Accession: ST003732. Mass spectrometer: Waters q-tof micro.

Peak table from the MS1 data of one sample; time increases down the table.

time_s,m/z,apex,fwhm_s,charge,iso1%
269,601.520,8.1e3,4,-,-
269,736.529,2.5e3,3,-,-
270,764.527,6.9e3,6,1,43
270,864.570,1.4e3,6,-,-
270,745.549,4.5e3,5,-,-
270,698.512,4.0e3,3,1,53
270,602.525,3.4e3,4,-,-
270,739.569,3.1e3,2,-,-
270,814.548,2.6e3,2,-,-
270,804.623,2.1e3,3,-,-
271,819.583,8.3e3,3,-,-
271,747.010,7.9e3,2,1,10
271,811.521,1.5e3,4,-,-
271,837.547,4.1e3,7,-,-
271,506.493,6.6e3,3,1,39
271,784.512,5.4e3,4,1,40
271,756.591,3.7e3,3,-,-
272,625.520,6.9e3,3,1,41
272,810.522,3.4e3,5,-,-
272,736.518,1.8e3,2,-,-
272,728.522,1.8e3,3,-,-
272,753.555,1.7e3,2,-,-
272,789.543,6.4e3,6,-,-
272,836.536,5.0e3,6,-,-
272,755.544,4.9e3,4,-,-
272,726.531,1.9e3,3,-,-
272,862.565,1.8e3,3,-,-
272,823.616,6.3e3,3,-,-
272,592.539,2.7e3,3,1,18
272,730.514,2.5e3,3,1,49
272,804.593,5.6e3,2,1,52
272,730.522,2.8e3,2,1,44
272,843.609,2.0e3,2,-,-
272,862.550,1.7e3,4,-,-
273,736.584,2.1e3,3,-,-
273,782.539,1.6e3,2,-,-
273,765.529,1.4e3,2,-,-
273,782.555,2.4e3,4,-,-
273,603.527,1.7e3,2,-,-
273,842.610,2.8e3,3,-,-
273,806.552,9.3e3,2,1,56
273,916.600,8.8e3,3,-,-
273,768.877,5.0e3,2,-,-
273,768.843,3.0e3,1,-,-
273,706.601,2.4e3,2,-,-
273,769.040,2.2e3,1,-,-
274,937.578,2.8e3,3,1,62
274,778.584,1.8e3,1,-,-
274,882.596,2.2e3,2,1,43
274,917.603,3.8e3,2,-,-
274,704.530,3.1e3,2,-,-
274,625.525,2.8e3,1,-,-
274,831.693,1.8e3,2,-,-
274,538.520,5.0e3,3,1,32
274,808.572,3.9e3,4,-,-
275,815.561,3.4e3,3,-,-
275,814.626,2.5e3,1,-,-
275,665.452,1.5e3,2,-,-
275,756.534,5.6e3,2,1,57
275,731.600,3.4e3,4,-,-
275,874.566,1.5e3,3,-,-
275,625.515,1.4e3,2,-,-
275,149.024,1.3e3,8,-,-
275,540.537,7.4e3,3,1,32
275,839.638,4.3e3,1,-,-
275,868.652,1.7e3,2,-,-
275,756.580,1.6e3,2,-,-
275,848.557,4.2e3,3,1,49
275,839.554,3.3e3,2,-,-
275,810.895,1.4e3,1,-,-
276,911.566,4.9e3,3,1,60
276,764.554,4.5e3,2,-,-
276,844.603,3.3e3,2,-,-
276,815.567,3.0e3,3,-,-
276,872.561,2.7e3,2,-,-
276,541.536,2.3e3,2,-,-
276,765.521,2.0e3,1,-,-
276,738.536,2.0e3,3,-,-
276,818.595,7.2e3,1,-,-
276,635.542,1.4e3,5,-,-
276,717.524,4.2e3,3,-,-
276,912.668,1.6e3,2,-,-
277,772.516,1.0e4,4,1,50
277,387.292,5.2e3,2,1,24
277,390.278,4.1e3,5,-,-
277,387.289,4.5e3,3,-,-
277,511.299,2.0e3,3,-,-
277,788.598,1.9e3,3,-,-
277,788.493,1.8e3,2,1,68
277,510.299,7.6e3,3,1,26
277,362.279,3.5e3,2,1,24
277,788.609,1.4e3,2,-,-
277,822.591,2.4e3,2,-,-
277,724.806,2.3e3,1,-,-
278,844.594,3.1e3,3,-,-
278,819.566,2.7e3,2,-,-
278,706.515,1.8e3,2,-,-
278,819.591,5.6e3,3,-,-
278,361.275,1.1e4,3,-,-
278,627.535,3.8e3,6,1,49
